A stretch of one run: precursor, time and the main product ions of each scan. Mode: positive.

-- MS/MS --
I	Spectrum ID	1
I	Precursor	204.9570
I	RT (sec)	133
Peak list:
87.0441 (1000)
90.9767 (594)
105.0335 (43)
149.0235 (127)
187.0453 (42)
187.0821 (44)

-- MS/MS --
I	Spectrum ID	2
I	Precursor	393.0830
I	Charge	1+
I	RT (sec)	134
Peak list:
54.0035 (35)
120.0156 (47)
126.8407 (45)
169.9875 (47)
180.0797 (41)
212.9213 (43)
217.0686 (62)
220.8568 (54)
220.8671 (53)
272.0269 (37)
393.0810 (1000)

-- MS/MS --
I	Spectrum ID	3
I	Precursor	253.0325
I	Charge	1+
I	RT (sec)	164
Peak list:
80.9479 (961)
82.9450 (171)
87.9612 (45)
98.9843 (76)
114.9882 (45)
135.0028 (54)
141.1280 (49)
145.0348 (95)
155.0192 (118)
157.0347 (77)
163.0450 (55)
173.0294 (218)
175.0453 (127)
178.9964 (50)
185.0296 (181)
187.0455 (56)
190.0230 (48)
193.0021 (53)
197.0064 (214)
197.1178 (57)
204.0663 (48)
215.0166 (55)
217.0038 (54)
217.0559 (72)
221.0060 (45)
235.0140 (126)
235.0664 (133)
235.1396 (92)
239.0166 (112)
253.0326 (1000)

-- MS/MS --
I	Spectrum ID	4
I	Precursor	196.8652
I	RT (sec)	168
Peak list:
80.9479 (1000)
82.9449 (59)
109.1013 (50)
141.0910 (47)
179.0224 (42)
179.0769 (44)
179.1053 (43)

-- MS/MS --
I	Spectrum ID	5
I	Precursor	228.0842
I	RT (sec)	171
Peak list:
76.0393 (39)
80.8761 (34)
91.9009 (38)
101.9148 (36)
126.0257 (40)
149.0127 (48)
155.0276 (36)
156.0362 (108)
168.1022 (82)
169.9850 (44)
206.0442 (116)
209.9059 (98)
209.9561 (41)
210.0084 (46)
210.0739 (122)
210.1122 (39)
228.0845 (1000)

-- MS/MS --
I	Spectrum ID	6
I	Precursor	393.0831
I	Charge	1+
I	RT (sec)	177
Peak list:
53.9627 (51)
64.9379 (48)
70.9065 (58)
80.9480 (437)
82.9450 (219)
85.8727 (54)
88.0317 (55)
103.9279 (56)
136.0046 (54)
144.1370 (74)
198.8626 (97)
213.0713 (71)
217.0685 (151)
277.0898 (125)
277.7858 (70)
304.1675 (94)
317.0035 (109)
335.0953 (183)
393.0798 (1000)

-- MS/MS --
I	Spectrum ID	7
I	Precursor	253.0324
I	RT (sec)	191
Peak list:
80.9479 (948)
82.9450 (359)
89.9062 (51)
97.9326 (43)
98.9842 (52)
104.1073 (40)
119.0185 (38)
128.1539 (40)
139.0009 (87)
145.0350 (62)
155.0190 (124)
169.0356 (48)
173.0297 (194)
175.0455 (72)
185.0296 (119)
189.0611 (46)
189.1415 (41)
197.0064 (125)
197.1180 (50)
203.0402 (61)
220.7686 (58)
221.0063 (46)
235.1391 (78)
239.0168 (134)
253.0323 (1000)

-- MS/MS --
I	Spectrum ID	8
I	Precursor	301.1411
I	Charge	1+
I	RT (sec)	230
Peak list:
52.0329 (39)
80.9480 (287)
153.9769 (48)
161.0291 (59)
173.0122 (55)
187.0590 (56)
203.0533 (47)
218.9841 (99)
218.9944 (82)
262.9778 (46)
265.0593 (65)
283.0253 (47)
301.1409 (1000)

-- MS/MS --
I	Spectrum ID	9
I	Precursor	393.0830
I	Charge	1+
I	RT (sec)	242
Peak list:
80.9479 (528)
82.9450 (343)
96.9217 (87)
114.0262 (100)
156.9543 (175)
182.9403 (87)
217.0687 (291)
269.3086 (81)
277.0899 (134)
335.0947 (258)
342.2073 (100)
393.0793 (1000)

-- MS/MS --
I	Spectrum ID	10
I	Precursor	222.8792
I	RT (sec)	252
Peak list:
149.0235 (681)
164.9207 (1000)
173.0300 (47)
177.0548 (252)

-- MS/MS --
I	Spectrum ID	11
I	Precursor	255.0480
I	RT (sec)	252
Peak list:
80.9479 (1000)
82.9451 (85)
138.9067 (209)
169.0350 (47)
187.0453 (98)
196.8654 (93)
223.0227 (98)
237.0375 (104)
241.0327 (106)
255.0482 (402)

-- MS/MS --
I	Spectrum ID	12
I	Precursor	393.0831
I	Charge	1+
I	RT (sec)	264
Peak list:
66.0830 (108)
72.0753 (123)
80.9480 (664)
82.9449 (345)
96.9217 (149)
115.0357 (123)
118.9622 (116)
156.9546 (277)
215.0518 (143)
217.0687 (394)
242.0287 (135)
265.7715 (122)
271.0942 (127)
277.0899 (230)
299.7497 (122)
312.8584 (124)
335.0947 (294)
393.0832 (1000)

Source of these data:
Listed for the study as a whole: Synechococcus, environmental samples
Instrument: Q Exactive HF
Preparation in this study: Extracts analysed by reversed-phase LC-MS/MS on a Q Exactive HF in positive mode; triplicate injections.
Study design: Interlaboratory comparison of LC-MS/MS analysis of marine dissolved organic matter (DOM) and an algae extract. Samples include an algae extract, a marine DOM sample, and mixtures of the two at different ratios, with QC mix and water blanks.
Sample: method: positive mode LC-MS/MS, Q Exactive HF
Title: DOM Interlab-LCMS 2021 - Lab24
MassIVE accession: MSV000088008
